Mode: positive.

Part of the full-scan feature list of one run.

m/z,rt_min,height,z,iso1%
919.271,3.79,2.6e1,-,-
385.842,3.79,1.0e1,-,-
185.984,3.81,1.8e1,-,-
158.002,3.81,1.8e1,-,-
380.838,3.81,1.5e1,-,-
460.056,3.81,1.4e1,-,-
302.858,3.81,1.4e1,-,-
611.152,3.83,3.0e1,-,-
153.956,3.83,1.5e1,-,-
103.967,3.83,1.0e1,-,-
176.968,3.84,2.7e1,-,-
384.830,3.84,1.3e1,-,-
189.926,3.84,1.2e1,-,-
306.879,3.84,8.7e0,-,-
119.957,3.86,1.7e1,-,-
355.117,3.86,1.5e1,-,-
126.963,3.86,1.4e1,-,-
187.929,3.88,1.5e1,-,-
108.961,3.89,2.4e1,-,-
302.848,3.89,1.9e1,-,-
130.966,3.91,2.5e1,-,-
135.969,3.91,2.3e1,-,-
381.823,3.91,1.5e1,-,-
112.958,3.91,1.3e1,-,-
144.963,3.91,1.0e1,-,-
182.964,3.93,2.5e1,-,-
129.054,3.95,2.2e1,-,-
223.055,3.95,2.0e1,-,-
521.015,3.98,2.3e1,-,-
827.123,3.98,1.5e1,-,-
267.895,3.98,1.5e1,-,-
385.833,3.98,1.0e1,-,-
503.027,4.00,2.7e1,-,-
1273.237,4.00,2.4e1,-,-
656.101,4.00,2.2e1,-,-
163.069,4.01,3.1e1,-,-
105.034,4.01,2.6e1,-,-
223.986,4.03,1.2e1,-,-
128.951,4.05,3.1e1,-,-
112.017,4.05,2.0e1,-,-
741.217,4.05,1.3e1,-,-
153.955,4.06,9.4e0,-,-
383.839,4.08,1.5e1,-,-
108.514,4.08,1.2e1,-,-
384.836,4.10,1.6e1,-,-
109.512,4.10,6.1e0,-,-
302.851,4.12,1.4e1,-,-
189.925,4.13,1.1e1,-,-
221.077,4.13,9.1e0,-,-
382.839,4.15,1.6e1,-,-
126.971,4.15,1.6e1,-,-
159.963,4.15,1.4e1,-,-
135.971,4.18,1.9e1,-,-
185.987,4.18,1.2e1,-,-
156.990,4.20,3.1e1,-,-
178.990,4.20,2.4e1,-,-
100.959,4.20,2.4e1,-,-
179.065,4.20,1.3e1,-,-
153.128,4.20,7.1e0,-,-
219.063,4.20,6.1e0,-,-
182.961,4.22,2.6e1,-,-
184.927,4.22,1.5e1,-,-
155.002,4.22,1.1e1,-,-
129.054,4.23,1.8e1,-,-
126.962,4.23,1.6e1,-,-
313.901,4.25,1.1e1,-,-
722.045,4.29,3.1e1,-,-
365.034,4.29,3.0e1,-,-
502.017,4.29,2.9e1,-,-
721.046,4.30,2.8e1,-,-
666.227,4.32,3.0e1,-,-
297.080,4.34,2.5e1,-,-
267.897,4.34,2.3e1,-,-
118.961,4.34,1.5e1,-,-
109.968,4.35,1.5e1,-,-
239.902,4.35,8.1e0,-,-
112.016,4.40,2.7e1,-,-
112.959,4.40,1.5e1,-,-
119.959,4.42,2.1e1,-,-
382.838,4.42,1.5e1,-,-
380.843,4.42,1.5e1,-,-
153.128,4.42,1.4e1,-,-
161.970,4.42,1.0e1,-,-
184.924,4.46,1.6e1,-,-
211.424,4.46,1.1e1,-,-
108.961,4.47,2.2e1,-,-
103.961,4.47,1.0e1,-,-
297.078,4.51,2.1e1,-,-
758.032,4.52,2.5e1,-,-
223.063,4.52,1.7e1,-,-
187.084,4.54,2.6e1,-,-
178.085,4.54,2.5e1,-,-
187.033,4.54,1.8e1,-,-
186.078,4.56,2.9e1,-,-
682.890,4.57,1.9e1,-,-
566.978,4.59,1.8e1,-,-
128.952,4.61,2.2e1,-,-
135.970,4.63,3.1e1,-,-
178.993,4.63,1.9e1,-,-
149.022,4.63,8.1e0,-,-
109.966,4.64,1.3e1,-,-
146.063,4.64,5.1e0,-,-
161.965,4.66,8.3e0,-,-
117.931,4.68,1.1e1,-,-
114.971,4.69,2.1e1,-,-
304.849,4.69,1.2e1,-,-
219.986,4.69,6.9e0,-,-
626.147,4.71,2.4e1,-,-
552.172,4.71,2.1e1,-,-
632.078,4.71,2.1e1,-,-
102.506,4.73,1.3e1,-,-
119.957,4.76,1.9e1,-,-
153.959,4.76,1.6e1,-,-
124.958,4.76,1.4e1,-,-
155.970,4.78,1.7e1,-,-
260.879,4.78,8.1e0,-,-
128.952,4.80,2.5e1,-,-
112.957,4.80,2.2e1,-,-
149.938,4.80,1.0e1,-,-
303.850,4.80,9.1e0,-,-
178.987,4.81,2.0e1,-,-
108.514,4.81,1.5e1,-,-
328.128,4.81,1.2e1,-,-
355.110,4.83,2.5e1,-,-
159.962,4.83,1.3e1,-,-
142.989,4.85,2.2e1,-,-
126.967,4.85,1.6e1,-,-
181.926,4.85,1.5e1,-,-
118.963,4.86,1.3e1,-,-
114.965,4.88,2.9e1,-,-
108.961,4.88,2.3e1,-,-
597.154,4.88,1.5e1,-,-
116.962,4.88,1.4e1,-,-
185.923,4.91,2.5e1,-,-
465.216,4.93,2.7e1,-,-
151.073,4.93,2.2e1,-,-
109.026,4.93,2.0e1,-,-
237.037,4.95,3.1e1,-,-
614.971,4.95,2.4e1,-,-
611.145,4.95,1.8e1,-,-
380.835,4.95,1.1e1,-,-
180.076,4.97,3.1e1,-,-
103.961,4.97,9.1e0,-,-
355.109,4.98,2.5e1,-,-
102.091,4.98,6.1e0,-,-
135.969,5.00,2.2e1,-,-
841.249,5.00,1.9e1,-,-
182.188,5.02,3.1e1,-,-
135.973,5.02,2.3e1,-,-
435.069,5.02,2.2e1,-,-
185.982,5.02,2.1e1,-,-
149.983,5.02,7.1e0,-,-
142.989,5.03,2.9e1,-,-
178.989,5.03,2.5e1,-,-
112.015,5.03,2.1e1,-,-
124.959,5.03,9.6e0,-,-
179.072,5.05,1.8e1,-,-
189.927,5.05,1.6e1,-,-
304.851,5.05,1.3e1,-,-
110.975,5.05,1.2e1,-,-
167.032,5.05,1.0e1,-,-
101.100,5.05,8.1e0,-,-
447.756,5.05,7.1e0,-,-
187.925,5.07,2.2e1,-,-
119.957,5.07,1.7e1,-,-
313.901,5.07,1.5e1,-,-
147.928,5.08,1.5e1,-,-
158.004,5.08,1.4e1,-,-
165.983,5.08,8.1e0,-,-
156.994,5.10,1.5e1,-,-
108.513,5.10,1.4e1,-,-
112.016,5.12,2.7e1,-,-
116.965,5.12,2.0e1,-,-
118.961,5.12,1.5e1,-,-
243.883,5.12,1.1e1,-,-
153.049,5.12,8.1e0,-,-
300.859,5.14,1.5e1,-,-
147.940,5.15,2.4e1,-,-
185.920,5.15,1.9e1,-,-
382.830,5.15,1.1e1,-,-
149.936,5.17,2.3e1,-,-
100.380,5.17,4.6e0,-,-
177.048,5.19,7.6e0,-,-
127.037,5.20,1.2e1,-,-
133.933,5.20,9.3e0,-,-
236.936,5.20,8.1e0,-,-
184.925,5.22,2.1e1,-,-
301.848,5.22,1.2e1,-,-
171.145,5.22,1.0e1,-,-
195.916,5.22,8.1e0,-,-
160.073,5.24,1.5e1,-,-
189.924,5.25,1.5e1,-,-
304.847,5.27,1.8e1,-,-
109.967,5.27,1.6e1,-,-
267.892,5.27,1.4e1,-,-
384.841,5.27,9.1e0,-,-
185.922,5.29,2.5e1,-,-
155.970,5.29,1.6e1,-,-
114.970,5.31,2.4e1,-,-
144.960,5.31,1.2e1,-,-
259.851,5.31,8.1e0,-,-
243.884,5.32,1.6e1,-,-
149.017,5.32,5.7e0,-,-
420.047,5.34,1.5e1,-,-
281.043,5.36,1.6e1,-,-
108.515,5.36,1.2e1,-,-
119.961,5.37,1.6e1,-,-
111.974,5.39,5.1e0,-,-
100.960,5.41,3.0e1,-,-
124.959,5.41,2.2e1,-,-
110.975,5.41,1.6e1,-,-
161.967,5.42,1.3e1,-,-
160.079,5.42,1.3e1,-,-
146.960,5.42,9.1e0,-,-
163.074,5.44,1.7e1,-,-
182.962,5.46,2.7e1,-,-
147.930,5.46,1.7e1,-,-
626.213,5.46,1.6e1,-,-
149.932,5.46,1.2e1,-,-
855.085,5.48,1.7e1,-,-
267.888,5.48,1.5e1,-,-
155.002,5.48,1.3e1,-,-
469.146,5.48,1.2e1,-,-
179.071,5.48,1.1e1,-,-
103.962,5.48,1.1e1,-,-
153.054,5.48,8.1e0,-,-
180.077,5.48,6.1e0,-,-
135.971,5.49,3.0e1,-,-
130.966,5.49,2.8e1,-,-
831.137,5.49,2.2e1,-,-
141.990,5.49,1.9e1,-,-
711.210,5.49,1.7e1,-,-
488.154,5.49,1.3e1,-,-
156.997,5.49,1.1e1,-,-
170.094,5.49,5.1e0,-,-
156.966,5.51,1.7e1,-,-
102.011,5.51,9.1e0,-,-
211.433,5.51,8.1e0,-,-
112.953,5.56,1.8e1,-,-
298.857,5.56,1.7e1,-,-
153.959,5.58,2.1e1,-,-
108.513,5.58,1.3e1,-,-
313.900,5.58,1.2e1,-,-
155.969,5.59,1.4e1,-,-
149.022,5.59,8.1e0,-,-
184.922,5.61,2.1e1,-,-
304.851,5.61,1.3e1,-,-
179.990,5.61,6.1e0,-,-
160.073,5.63,2.0e1,-,-
243.887,5.63,1.4e1,-,-
383.835,5.63,8.1e0,-,-
149.989,5.63,6.1e0,-,-
147.937,5.65,2.8e1,-,-
302.856,5.65,1.8e1,-,-
185.988,5.65,1.7e1,-,-
236.165,5.65,1.2e1,-,-
552.025,5.65,9.1e0,-,-
517.163,5.66,2.6e1,-,-
185.919,5.66,1.8e1,-,-
293.875,5.66,1.0e1,-,-
109.513,5.66,8.1e0,-,-
182.958,5.68,2.5e1,-,-
116.970,5.70,1.8e1,-,-
118.961,5.70,1.4e1,-,-
110.957,5.70,1.0e1,-,-
100.328,5.70,8.1e0,-,-
108.516,5.71,1.3e1,-,-
103.960,5.75,1.0e1,-,-
114.965,5.76,2.9e1,-,-
158.004,5.76,2.1e1,-,-
467.061,5.76,1.8e1,-,-
183.920,5.76,1.0e1,-,-
110.978,5.76,9.4e0,-,-
184.926,5.78,2.2e1,-,-
551.030,5.78,1.7e1,-,-
153.124,5.78,1.3e1,-,-
236.165,5.78,1.1e1,-,-
135.968,5.80,2.9e1,-,-
109.968,5.82,2.1e1,-,-
211.930,5.82,1.0e1,-,-
146.957,5.82,9.8e0,-,-
178.990,5.83,2.4e1,-,-
116.965,5.83,2.0e1,-,-
380.830,5.83,1.3e1,-,-
185.924,5.85,2.2e1,-,-
313.900,5.85,1.4e1,-,-
236.935,5.85,1.0e1,-,-
243.883,5.87,1.9e1,-,-
124.957,5.87,1.6e1,-,-
153.955,5.87,1.3e1,-,-
159.965,5.87,1.2e1,-,-
223.988,5.87,1.2e1,-,-
184.923,5.88,2.3e1,-,-
158.000,5.88,2.1e1,-,-
244.885,5.88,1.3e1,-,-
128.030,5.88,9.1e0,-,-
183.968,5.88,9.1e0,-,-
149.020,5.88,6.1e0,-,-
443.765,5.90,9.1e0,-,-
142.991,5.92,2.4e1,-,-
155.972,5.92,1.1e1,-,-
266.887,5.92,8.1e0,-,-
439.753,5.92,7.3e0,-,-
195.919,5.92,5.1e0,-,-
149.930,5.93,1.5e1,-,-
112.014,5.95,2.9e1,-,-
302.862,5.95,1.4e1,-,-
112.957,5.97,2.8e1,-,-
155.000,5.97,1.3e1,-,-
161.973,5.97,8.3e0,-,-
165.981,5.97,7.1e0,-,-
127.037,6.05,2.0e1,-,-
391.283,6.07,1.7e1,-,-
102.008,6.10,1.2e1,-,-
223.062,6.10,1.2e1,-,-
297.081,6.12,2.1e1,-,-
185.987,6.12,1.8e1,-,-
100.959,6.14,3.1e1,-,-
243.885,6.14,1.4e1,-,-
111.519,6.14,1.3e1,-,-
135.971,6.16,3.1e1,-,-
147.944,6.16,1.9e1,-,-
153.957,6.16,1.8e1,-,-
116.970,6.17,1.5e1,-,-
149.019,6.17,1.0e1,-,-
124.957,6.19,1.5e1,-,-
252.852,6.19,8.1e0,-,-
818.212,6.21,2.4e1,-,-
203.065,6.21,2.3e1,-,-
652.108,6.21,2.2e1,-,-
993.084,6.21,2.2e1,-,-
223.987,6.21,1.1e1,-,-
693.141,6.21,9.6e0,-,-
486.052,6.21,9.1e0,-,-
886.191,6.22,3.1e1,-,-
619.199,6.22,2.8e1,-,-
338.097,6.22,2.7e1,-,-
162.065,6.22,2.5e1,-,-
572.174,6.22,2.1e1,-,-
152.042,6.22,1.9e1,-,-
743.259,6.22,1.8e1,-,-
663.051,6.22,1.4e1,-,-
885.158,6.24,3.1e1,-,-
327.553,6.24,2.1e1,-,-
156.981,6.24,2.0e1,-,-
489.155,6.24,1.1e1,-,-
123.043,6.24,1.0e1,-,-
102.506,6.28,2.2e1,-,-
111.518,6.28,1.0e1,-,-
110.972,6.29,1.9e1,-,-
243.881,6.29,1.8e1,-,-
159.967,6.31,1.7e1,-,-
153.960,6.31,1.6e1,-,-
184.925,6.33,1.9e1,-,-
297.086,6.34,2.3e1,-,-
149.933,6.34,2.0e1,-,-
109.968,6.34,1.8e1,-,-
236.935,6.34,1.3e1,-,-
155.974,6.34,1.2e1,-,-
313.897,6.36,1.2e1,-,-
291.881,6.36,1.0e1,-,-
221.081,6.36,8.1e0,-,-
208.942,6.38,8.1e0,-,-
112.958,6.39,3.0e1,-,-
116.969,6.39,1.8e1,-,-
260.878,6.39,1.3e1,-,-
391.285,6.39,1.2e1,-,-
149.024,6.39,9.1e0,-,-
100.308,6.39,7.8e0,-,-
185.923,6.41,2.7e1,-,-
444.758,6.41,7.1e0,-,-
178.988,6.43,2.9e1,-,-
146.958,6.43,1.3e1,-,-
100.456,6.43,1.2e1,-,-
133.932,6.43,1.0e1,-,-
110.951,6.43,8.3e0,-,-
476.063,6.45,2.2e1,-,-
602.195,6.45,2.1e1,-,-
797.282,6.45,1.8e1,-,-
819.212,6.45,1.5e1,-,-
153.122,6.45,1.1e1,-,-
106.905,6.45,6.1e0,-,-
355.114,6.46,2.9e1,-,-
179.068,6.46,2.7e1,-,-
153.052,6.46,2.4e1,-,-
619.197,6.46,2.3e1,-,-
326.053,6.46,2.3e1,-,-
675.130,6.46,1.6e1,-,-
159.961,6.46,1.4e1,-,-
111.971,6.46,1.2e1,-,-
171.149,6.46,1.1e1,-,-
664.120,6.46,1.1e1,-,-
281.043,6.46,1.0e1,-,-
899.169,6.46,8.1e0,-,-
852.310,6.46,8.1e0,-,-
239.092,6.48,2.4e1,-,-
373.122,6.48,2.2e1,-,-
153.962,6.48,1.6e1,-,-
327.056,6.48,1.4e1,-,-
677.142,6.48,9.1e0,-,-
